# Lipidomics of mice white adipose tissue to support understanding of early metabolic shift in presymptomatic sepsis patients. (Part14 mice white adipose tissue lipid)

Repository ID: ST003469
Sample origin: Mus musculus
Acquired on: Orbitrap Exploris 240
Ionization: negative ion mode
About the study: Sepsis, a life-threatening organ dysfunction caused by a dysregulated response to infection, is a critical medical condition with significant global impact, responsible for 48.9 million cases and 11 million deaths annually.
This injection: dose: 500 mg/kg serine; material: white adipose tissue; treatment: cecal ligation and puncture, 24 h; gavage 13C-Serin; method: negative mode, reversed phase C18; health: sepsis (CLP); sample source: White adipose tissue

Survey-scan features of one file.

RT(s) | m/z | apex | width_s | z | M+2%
33 | 220.814 | 4.6e6 | 2 | - | -
33 | 218.817 | 4.4e6 | 2 | - | -
33 | 205.840 | 1.9e6 | 3 | - | -
33 | 207.837 | 1.8e6 | 3 | - | -
33 | 222.811 | 1.7e6 | 2 | - | -
33 | 201.802 | 1.4e6 | 3 | - | -
33 | 219.845 | 1.3e6 | 3 | - | -
33 | 241.823 | 1.1e6 | 2 | - | -
35 | 298.943 | 1.5e7 | 3 | 1 | 5
37 | 206.973 | 4.5e6 | 10 | 1 | 2
38 | 328.995 | 1.9e6 | 5 | 1 | 11
38 | 339.955 | 1.2e6 | 5 | 1 | -
38 | 311.002 | 2.4e6 | 5 | 1 | 11
38 | 329.927 | 1.9e6 | 5 | 1 | 46
38 | 375.932 | 1.5e6 | 5 | 1 | 34
39 | 281.010 | 5.8e6 | 5 | 1 | 7
39 | 357.008 | 3.1e6 | 5 | 1 | 10
39 | 299.935 | 2.3e6 | 5 | - | -
39 | 309.963 | 1.4e6 | 5 | 1 | 9
42 | 403.945 | 2.6e6 | 4 | 1 | 48
43 | 385.021 | 3.2e6 | 4 | 1 | 15
43 | 413.974 | 2.4e6 | 3 | 1 | 14
44 | 300.963 | 2.4e6 | 5 | 1 | 78
44 | 297.047 | 5.8e6 | 3 | - | -
44 | 520.268 | 1.6e6 | 4 | 1 | -
44 | 209.155 | 1.2e6 | 3 | - | -
44 | 298.047 | 1.2e6 | 3 | - | -
44 | 323.969 | 1.1e6 | 5 | 1 | 47
44 | 381.987 | 1.0e6 | 6 | 1 | -
44 | 253.145 | 9.7e5 | 3 | - | -
45 | 297.107 | 3.0e6 | 3 | 1 | -
45 | 202.079 | 2.3e6 | 7 | 1 | -
45 | 433.964 | 1.3e6 | 5 | 1 | 15
45 | 538.061 | 1.2e6 | 4 | 1 | 52
45 | 339.074 | 1.1e6 | 2 | - | -
45 | 574.038 | 9.7e5 | 4 | 1 | 95
46 | 383.982 | 1.5e7 | 6 | 1 | 11
46 | 223.028 | 1.1e7 | 5 | - | -
46 | 239.060 | 4.2e6 | 5 | - | -
46 | 225.008 | 3.4e6 | 3 | - | -
46 | 224.027 | 1.4e6 | 5 | 1 | -
46 | 225.025 | 1.2e6 | 5 | - | -
46 | 532.038 | 1.3e7 | 5 | 1 | 28
46 | 503.084 | 1.2e6 | 5 | 1 | 32
47 | 355.028 | 2.4e7 | 5 | 1 | 11
47 | 373.953 | 1.4e7 | 5 | 1 | 40
48 | 363.924 | 2.8e6 | 6 | 1 | 77
49 | 578.043 | 5.2e6 | 3 | 1 | 31
49 | 568.014 | 1.4e6 | 3 | 1 | 46
50 | 401.034 | 1.7e7 | 4 | 1 | 10
50 | 624.049 | 4.2e6 | 3 | 1 | 30
50 | 595.095 | 4.0e6 | 3 | 1 | 26
50 | 614.020 | 3.9e6 | 3 | 1 | 55
50 | 419.958 | 2.6e6 | 4 | 1 | 40
50 | 409.930 | 2.6e6 | 4 | 1 | 67
50 | 373.039 | 1.8e6 | 3 | 1 | 19
50 | 429.987 | 1.3e6 | 3 | 1 | 10
51 | 317.101 | 1.4e6 | 3 | 1 | -
52 | 652.062 | 1.2e6 | 3 | 1 | 36
53 | 429.047 | 1.8e7 | 3 | 1 | 16
53 | 447.972 | 1.4e7 | 4 | 1 | 47
53 | 458.000 | 9.6e6 | 4 | 1 | 17
53 | 437.943 | 4.3e6 | 3 | 1 | 76
53 | 680.075 | 3.6e6 | 3 | 1 | 41
53 | 311.169 | 1.3e6 | 5 | 1 | -
54 | 388.155 | 1.9e6 | 3 | 1 | -
55 | 415.032 | 3.6e6 | 3 | 1 | 13
55 | 433.956 | 2.8e6 | 3 | 1 | 41
55 | 443.985 | 1.6e6 | 4 | 1 | -
55 | 209.013 | 9.7e5 | 4 | - | -
57 | 562.315 | 1.9e6 | 4 | 1 | 8
58 | 223.028 | 2.6e6 | 5 | - | -
60 | 612.330 | 3.7e6 | 4 | 1 | 6
62 | 210.950 | 1.0e6 | 67 | - | -
63 | 588.330 | 5.7e6 | 5 | 1 | -
63 | 524.278 | 4.5e6 | 3 | 1 | 8
63 | 505.045 | 3.2e6 | 3 | 1 | 20
63 | 538.315 | 1.7e6 | 8 | 1 | 8
63 | 523.969 | 1.5e6 | 2 | 1 | 58
63 | 515.937 | 9.7e5 | 3 | 1 | 26
64 | 389.076 | 2.1e6 | 3 | 1 | 14
64 | 435.082 | 1.1e6 | 3 | 1 | 16
65 | 503.066 | 1.3e7 | 3 | 1 | 22
65 | 532.019 | 1.0e7 | 4 | 1 | 22
65 | 521.991 | 9.6e6 | 4 | 1 | 49
65 | 489.014 | 2.5e6 | 4 | 1 | 21
65 | 511.962 | 2.1e6 | 4 | 1 | 72
65 | 373.045 | 2.0e6 | 3 | 1 | 15
65 | 507.939 | 1.9e6 | 4 | 1 | 47
65 | 517.967 | 1.6e6 | 4 | 1 | 21
65 | 202.079 | 1.6e6 | 4 | 1 | -
65 | 828.113 | 1.5e6 | 3 | 1 | 64
66 | 500.278 | 5.0e6 | 4 | 1 | 7
68 | 564.330 | 6.0e6 | 4 | 1 | 6
76 | 489.050 | 2.3e6 | 4 | 1 | 19
76 | 507.975 | 2.0e6 | 4 | 1 | 61
76 | 518.004 | 1.6e6 | 4 | 1 | 21
79 | 473.282 | 1.3e6 | 5 | 1 | 5
80 | 521.991 | 2.4e6 | 6 | 1 | 52
80 | 566.346 | 1.6e7 | 4 | 1 | 6
80 | 532.019 | 3.8e6 | 5 | 1 | 23
80 | 503.066 | 2.9e6 | 6 | 1 | 24
81 | 540.330 | 1.5e7 | 4 | 1 | 6
81 | 373.045 | 2.7e6 | 3 | 1 | 19
81 | 417.135 | 2.0e6 | 4 | 1 | 5
81 | 436.059 | 1.5e6 | 4 | 1 | 39
81 | 446.088 | 1.3e6 | 4 | 1 | 7
81 | 562.012 | 1.1e6 | 4 | 1 | 26
82 | 206.973 | 5.3e6 | 65 | - | -
82 | 297.047 | 3.8e6 | 4 | - | -
85 | 478.294 | 4.0e6 | 4 | 1 | -
85 | 573.390 | 2.8e6 | 4 | 1 | 7
85 | 452.278 | 2.4e6 | 4 | 1 | 4
85 | 202.079 | 1.9e6 | 4 | 1 | -
86 | 577.085 | 2.2e7 | 5 | 1 | 27
86 | 606.038 | 1.2e7 | 5 | 1 | 31
86 | 596.009 | 1.1e7 | 5 | 1 | 58
86 | 239.060 | 3.4e6 | 3 | - | -
86 | 976.150 | 3.3e6 | 3 | 1 | 79
86 | 223.028 | 3.2e6 | 3 | - | -
86 | 585.981 | 3.1e6 | 5 | 1 | 96
86 | 656.021 | 1.0e6 | 4 | 1 | 30
86 | 373.045 | 2.0e6 | 3 | 1 | 20
90 | 678.978 | 2.6e6 | 3 | 1 | 3
91 | 426.103 | 1.2e6 | 4 | 1 | 65
98 | 436.283 | 2.4e6 | 5 | 1 | 4
109 | 473.074 | 3.4e6 | 4 | 1 | 15
109 | 491.998 | 1.9e6 | 4 | 1 | 49
109 | 502.027 | 1.5e6 | 4 | 1 | 17
113 | 410.108 | 1.5e6 | 3 | 1 | 59
116 | 568.362 | 3.1e6 | 5 | 1 | 6
121 | 651.104 | 2.3e7 | 5 | 1 | 37
121 | 659.999 | 6.8e6 | 5 | 1 | 94
121 | 663.995 | 2.5e6 | 5 | 1 | 17
121 | 202.079 | 2.3e6 | 5 | 1 | -
121 | 1162.163 | 2.2e6 | 3 | 1 | 54
121 | 1160.164 | 1.8e6 | 3 | 1 | -
121 | 670.028 | 1.1e7 | 5 | 1 | 67
121 | 239.060 | 7.2e6 | 5 | - | -
121 | 680.057 | 6.5e6 | 5 | 1 | 40
121 | 313.078 | 3.4e6 | 5 | 1 | 14
121 | 1124.187 | 3.1e6 | 4 | 1 | -
121 | 581.140 | 1.2e6 | 5 | 1 | 29
122 | 223.028 | 4.6e6 | 5 | - | -
122 | 480.309 | 4.3e6 | 4 | 1 | 6
123 | 327.233 | 1.4e6 | 4 | 1 | -
125 | 454.134 | 2.1e6 | 4 | 1 | 60
125 | 464.163 | 9.8e5 | 4 | 1 | 31
129 | 490.111 | 1.9e6 | 3 | 1 | 96
131 | 667.533 | 1.8e7 | 3 | 1 | 9
131 | 445.238 | 4.3e6 | 5 | 1 | 4
131 | 666.536 | 3.8e6 | 3 | - | -
131 | 311.169 | 1.3e6 | 5 | 1 | 4
131 | 325.184 | 1.2e6 | 5 | 1 | 3
131 | 304.914 | 1.1e6 | 68 | 1 | 4
134 | 454.134 | 4.5e6 | 4 | 1 | 64
134 | 567.088 | 7.0e6 | 3 | 1 | 35
134 | 303.233 | 2.5e6 | 3 | 1 | 2
134 | 521.082 | 2.1e6 | 3 | 1 | 27
134 | 490.111 | 1.5e6 | 5 | 1 | 87
136 | 671.099 | 1.3e6 | 4 | 1 | 48
141 | 585.981 | 7.3e6 | 3 | 1 | 92
141 | 589.975 | 2.2e6 | 3 | 1 | 18
142 | 577.085 | 1.4e7 | 3 | 1 | 28
142 | 596.009 | 1.0e7 | 3 | 1 | 59
142 | 976.150 | 9.9e5 | 3 | 1 | 75
142 | 497.093 | 5.8e6 | 4 | 1 | 54
142 | 606.038 | 4.6e6 | 4 | 1 | 26
142 | 575.109 | 2.7e6 | 4 | 1 | -
142 | 923.239 | 1.2e6 | 3 | 1 | 80
143 | 461.116 | 8.1e7 | 4 | 1 | 26
143 | 507.121 | 4.0e7 | 5 | 1 | 26
143 | 202.079 | 3.2e6 | 5 | 1 | -
143 | 465.111 | 2.0e6 | 3 | 1 | -
144 | 442.071 | 1.7e6 | 5 | 1 | 28
145 | 440.074 | 1.5e6 | 5 | 1 | -
145 | 389.076 | 1.2e6 | 5 | 1 | 15
145 | 567.088 | 1.0e6 | 4 | 1 | 25
146 | 671.099 | 2.5e6 | 4 | 1 | 43
146 | 717.105 | 1.5e6 | 4 | 1 | 50
152 | 419.180 | 1.2e6 | 4 | 1 | 4
155 | 532.341 | 2.2e6 | 5 | 1 | 6
163 | 465.304 | 2.9e6 | 5 | 1 | 4
166 | 438.139 | 3.0e6 | 5 | 1 | 64
166 | 474.116 | 1.3e6 | 5 | 1 | 97
169 | 419.180 | 1.1e6 | 5 | 1 | 4
176 | 738.013 | 3.1e6 | 7 | 1 | -
176 | 202.079 | 2.4e6 | 5 | 1 | -
176 | 725.122 | 1.9e7 | 6 | 1 | 47
176 | 313.078 | 1.5e7 | 5 | 1 | 13
176 | 744.047 | 8.8e6 | 7 | 1 | 75
176 | 734.018 | 6.6e6 | 7 | 1 | 99
176 | 655.159 | 6.3e6 | 4 | 1 | 42
176 | 754.076 | 5.1e6 | 7 | 1 | 42
176 | 1272.225 | 3.0e6 | 5 | 1 | 106
176 | 239.060 | 2.4e6 | 5 | - | -
176 | 645.130 | 1.8e6 | 5 | 1 | 70
176 | 297.047 | 1.3e6 | 4 | 1 | 17
176 | 387.097 | 1.0e6 | 5 | 1 | 18
177 | 1308.202 | 1.9e6 | 5 | 1 | -
182 | 482.166 | 4.2e6 | 4 | 1 | 62
182 | 492.194 | 2.9e6 | 4 | 1 | 30
182 | 502.223 | 1.4e6 | 4 | 1 | 5
182 | 473.270 | 1.1e6 | 4 | 1 | 5
184 | 416.074 | 1.6e6 | 5 | 1 | 92
188 | 518.142 | 2.2e6 | 3 | 1 | 91
188 | 482.166 | 3.8e6 | 3 | 1 | 65
188 | 558.356 | 1.1e6 | 5 | 1 | -
190 | 723.595 | 2.3e7 | 4 | 1 | 11
190 | 722.598 | 5.5e6 | 4 | - | -
190 | 311.169 | 2.4e6 | 5 | 1 | 6
190 | 325.184 | 2.4e6 | 5 | 1 | 5
190 | 393.277 | 2.4e6 | 3 | 1 | 31
190 | 421.226 | 1.5e6 | 5 | 1 | -
190 | 339.200 | 1.4e6 | 5 | 1 | 4
190 | 502.223 | 1.2e6 | 5 | 1 | 5
190 | 297.153 | 9.7e5 | 5 | 1 | 6
191 | 808.573 | 1.1e6 | 4 | 1 | 13
192 | 473.270 | 2.3e6 | 6 | 1 | -
192 | 492.194 | 1.3e6 | 5 | 1 | 29
193 | 482.166 | 5.0e6 | 4 | 1 | 63
193 | 641.107 | 1.9e6 | 3 | 1 | 39
193 | 518.143 | 2.4e6 | 5 | 1 | 94
195 | 571.111 | 9.9e5 | 3 | 1 | 60
195 | 521.083 | 1.6e7 | 3 | 1 | 30
195 | 581.140 | 5.6e6 | 3 | 1 | 33
195 | 611.133 | 5.5e6 | 3 | 1 | 40
195 | 657.137 | 1.6e6 | 3 | 1 | 49
195 | 373.045 | 1.1e6 | 7 | 1 | 15
196 | 445.084 | 6.2e7 | 3 | 1 | 25
196 | 535.135 | 6.0e6 | 3 | 1 | 31
196 | 202.079 | 2.1e6 | 4 | 1 | -
196 | 449.079 | 1.4e6 | 3 | 1 | -
197 | 206.973 | 4.0e6 | 32 | 1 | 2
197 | 447.235 | 1.4e6 | 5 | 1 | -
198 | 223.028 | 1.6e6 | 5 | - | -
202 | 717.105 | 1.8e6 | 3 | 1 | 47
202 | 671.099 | 1.2e6 | 3 | 1 | 44
204 | 657.138 | 1.4e6 | 3 | 1 | 39
208 | 746.025 | 4.7e6 | 3 | 1 | 72
208 | 727.101 | 2.8e6 | 3 | 1 | 49
208 | 735.996 | 1.3e6 | 3 | 1 | 107
209 | 725.125 | 6.3e6 | 3 | 1 | 18
209 | 756.054 | 3.7e6 | 4 | 1 | 40
209 | 560.372 | 2.1e6 | 5 | 1 | 6
209 | 647.109 | 1.8e6 | 3 | 1 | 70
209 | 674.128 | 1.7e6 | 4 | 1 | 47
209 | 202.079 | 1.4e6 | 4 | 1 | -
209 | 521.082 | 1.7e7 | 4 | 1 | 32
209 | 611.133 | 4.8e6 | 5 | 1 | 39
209 | 567.088 | 1.0e6 | 4 | 1 | 34
212 | 556.158 | 2.6e6 | 6 | 1 | 99
212 | 485.329 | 2.1e6 | 4 | 1 | 6
212 | 566.187 | 1.6e6 | 5 | 1 | 63
213 | 671.099 | 2.9e6 | 3 | 1 | 49
225 | 818.065 | 8.0e6 | 6 | 1 | 83
226 | 729.177 | 3.0e7 | 4 | 1 | 50
226 | 313.078 | 1.7e7 | 4 | 1 | 13
226 | 799.141 | 1.4e7 | 6 | 1 | 54
226 | 239.060 | 1.1e7 | 4 | - | -
226 | 387.097 | 7.8e6 | 4 | 1 | 18
226 | 808.037 | 5.7e6 | 7 | 1 | -
226 | 223.028 | 4.6e6 | 4 | - | -
226 | 828.095 | 4.6e6 | 6 | 1 | 55
226 | 719.149 | 4.0e6 | 4 | 1 | 81
226 | 202.079 | 2.6e6 | 5 | 1 | -
226 | 1420.264 | 2.3e6 | 4 | 1 | -
226 | 1457.241 | 1.7e6 | 4 | 1 | 88
226 | 240.059 | 1.4e6 | 4 | 1 | -
226 | 297.047 | 1.4e6 | 4 | 1 | 14
226 | 241.056 | 1.2e6 | 4 | - | -
226 | 755.174 | 1.1e6 | 4 | 1 | 48
226 | 810.034 | 6.5e6 | 7 | 1 | 44
226 | 756.482 | 1.7e6 | 5 | 1 | 10
226 | 1456.241 | 1.1e6 | 5 | - | -
227 | 519.103 | 2.4e6 | 5 | 1 | 29
228 | 443.247 | 1.6e6 | 6 | 1 | 10
229 | 578.141 | 2.1e6 | 6 | 1 | 47
229 | 559.216 | 1.2e6 | 5 | 1 | 14
229 | 568.112 | 1.1e6 | 5 | 1 | 78
230 | 588.170 | 1.0e6 | 5 | 1 | 19
238 | 544.158 | 1.3e6 | 4 | 1 | 94
243 | 595.101 | 4.8e6 | 5 | 1 | 44
243 | 444.106 | 1.7e6 | 5 | 1 | 87
248 | 223.028 | 1.1e6 | 5 | - | -
257 | 688.434 | 1.3e6 | 5 | 1 | 11
262 | 671.099 | 4.1e6 | 8 | 1 | 45
264 | 743.139 | 6.3e6 | 7 | 1 | 58
264 | 558.174 | 2.3e6 | 5 | 1 | 94
264 | 568.202 | 1.2e6 | 5 | 1 | 65
264 | 487.344 | 1.2e6 | 5 | 1 | -
268 | 755.096 | 2.7e6 | 5 | 1 | 43
268 | 774.021 | 2.5e6 | 5 | 1 | 70
268 | 765.990 | 1.8e6 | 5 | 1 | 39
268 | 763.992 | 1.6e6 | 5 | 1 | -
272 | 564.344 | 1.3e6 | 5 | 1 | 8
275 | 664.434 | 1.2e6 | 6 | 1 | 14
281 | 686.476 | 2.1e6 | 5 | 1 | -
282 | 206.973 | 4.3e6 | 17 | 1 | 2
282 | 855.502 | 1.1e6 | 5 | 1 | 14
283 | 758.497 | 9.5e6 | 6 | 1 | 12
284 | 735.529 | 1.2e6 | 6 | 1 | 17
287 | 803.196 | 3.5e7 | 5 | 1 | 61
287 | 239.060 | 2.7e7 | 5 | - | -
287 | 313.078 | 5.4e6 | 5 | 1 | 14
287 | 793.168 | 4.5e6 | 5 | 1 | 75
287 | 202.079 | 2.8e6 | 6 | 1 | -
287 | 224.027 | 1.2e6 | 5 | 1 | -
287 | 829.193 | 1.1e6 | 5 | - | -
287 | 225.025 | 1.0e6 | 5 | - | -
288 | 873.159 | 1.3e7 | 7 | 1 | 57
288 | 223.028 | 1.0e7 | 5 | - | -
288 | 892.084 | 7.7e6 | 8 | 1 | 87
288 | 690.450 | 7.6e6 | 5 | 1 | 11
288 | 882.055 | 5.1e6 | 7 | 1 | 109
288 | 240.059 | 3.5e6 | 5 | 1 | 5
288 | 387.097 | 3.0e6 | 5 | 1 | 18
288 | 241.056 | 2.6e6 | 5 | - | -
288 | 820.186 | 1.2e6 | 6 | 1 | 59
288 | 902.113 | 4.6e6 | 8 | 1 | 61
291 | 784.513 | 1.3e6 | 6 | 1 | -
293 | 542.442 | 1.1e6 | 5 | 1 | 9
293 | 590.419 | 1.0e6 | 5 | 1 | 8
297 | 789.144 | 4.9e6 | 5 | 1 | 61
297 | 671.099 | 3.3e6 | 5 | 1 | 49
297 | 905.113 | 1.3e6 | 5 | 1 | 65
297 | 743.139 | 3.1e6 | 5 | 1 | 59
297 | 924.037 | 1.2e6 | 5 | 1 | 88
300 | 690.450 | 1.2e6 | 7 | 1 | 14
308 | 666.450 | 1.0e7 | 6 | 1 | 9
310 | 714.054 | 1.6e6 | 5 | 1 | 68
310 | 695.130 | 1.4e6 | 5 | 1 | 35
310 | 724.083 | 1.0e6 | 6 | 1 | 42
312 | 798.528 | 1.1e6 | 8 | 1 | 13
314 | 881.518 | 1.7e6 | 6 | 1 | 18
314 | 780.518 | 1.8e6 | 9 | 1 | -
316 | 716.466 | 7.4e6 | 7 | 1 | 13
319 | 743.139 | 3.6e7 | 5 | 1 | 58
319 | 806.134 | 2.6e6 | 5 | 1 | 56
320 | 857.131 | 2.8e6 | 5 | 1 | 60
320 | 779.115 | 2.2e6 | 5 | 1 | 85
320 | 888.061 | 1.5e6 | 5 | 1 | 54
320 | 202.079 | 1.3e6 | 6 | 1 | -
320 | 878.032 | 1.3e6 | 5 | 1 | 86
324 | 848.544 | 1.5e6 | 7 | 1 | 16
327 | 893.155 | 1.4e6 | 5 | 1 | 72
327 | 813.174 | 1.2e6 | 5 | 1 | 47
328 | 832.099 | 1.7e6 | 5 | 1 | 73
328 | 544.458 | 1.6e6 | 6 | 1 | 8
328 | 704.466 | 1.3e6 | 7 | 1 | 11
328 | 612.445 | 1.1e6 | 6 | 1 | 8
335 | 857.518 | 1.5e7 | 6 | 1 | 16
335 | 743.139 | 1.3e7 | 5 | 1 | 58
337 | 642.450 | 1.1e6 | 9 | 1 | 10
339 | 692.466 | 1.1e7 | 7 | 1 | 13
339 | 774.528 | 3.2e6 | 7 | 1 | 12
341 | 206.973 | 4.1e6 | 79 | - | -
341 | 893.155 | 2.3e6 | 7 | 1 | 76
344 | 883.533 | 1.5e7 | 6 | 1 | 17
344 | 874.560 | 1.1e6 | 14 | - | -
347 | 824.544 | 3.5e6 | 7 | 1 | 15
348 | 806.533 | 1.7e6 | 7 | 1 | -
351 | 893.155 | 2.7e6 | 7 | 1 | 73
351 | 803.105 | 1.0e6 | 16 | 1 | 64
353 | 680.466 | 1.9e6 | 7 | 1 | 10
358 | 620.306 | 1.1e6 | 6 | 1 | 54
358 | 867.538 | 1.1e6 | 6 | 1 | 23
360 | 789.144 | 8.0e6 | 6 | 1 | 60
360 | 743.139 | 7.3e6 | 6 | 1 | 55
360 | 857.131 | 2.0e6 | 6 | 1 | 49
360 | 878.032 | 1.0e6 | 6 | 1 | 89
360 | 779.115 | 1.0e6 | 7 | 1 | 92
362 | 800.544 | 3.1e6 | 8 | - | -
366 | 668.466 | 1.6e6 | 8 | 1 | 10
367 | 797.165 | 1.3e6 | 5 | 1 | 50
367 | 850.560 | 2.9e6 | 7 | 1 | 17
368 | 729.177 | 1.6e7 | 7 | 1 | 51
368 | 824.544 | 2.8e6 | 8 | 1 | -
368 | 521.082 | 2.2e6 | 6 | 1 | 32
368 | 611.133 | 1.6e6 | 6 | 1 | 37
369 | 957.075 | 1.9e6 | 9 | - | -
369 | 732.519 | 1.1e6 | 8 | 1 | -
370 | 774.529 | 4.1e6 | 7 | 1 | 13
371 | 966.103 | 6.2e6 | 9 | 1 | 104
371 | 958.072 | 3.0e6 | 9 | 1 | 55
371 | 241.056 | 2.6e6 | 6 | - | -
371 | 956.074 | 2.3e6 | 9 | - | -
371 | 202.079 | 2.3e6 | 16 | 1 | -
371 | 387.097 | 1.3e6 | 6 | 1 | 18
371 | 877.215 | 4.8e7 | 6 | 1 | 70
371 | 239.060 | 2.8e7 | 6 | - | -
371 | 313.078 | 1.2e7 | 6 | 1 | 13
371 | 223.028 | 1.2e7 | 6 | - | -
371 | 947.177 | 8.4e6 | 8 | 1 | 73
371 | 240.059 | 3.7e6 | 6 | 1 | 8
371 | 786.530 | 3.7e6 | 7 | 1 | 13
371 | 867.186 | 3.0e6 | 7 | 1 | 102
371 | 224.027 | 1.5e6 | 6 | 1 | -
371 | 225.025 | 1.1e6 | 7 | - | -
371 | 945.202 | 1.0e6 | 8 | 1 | -
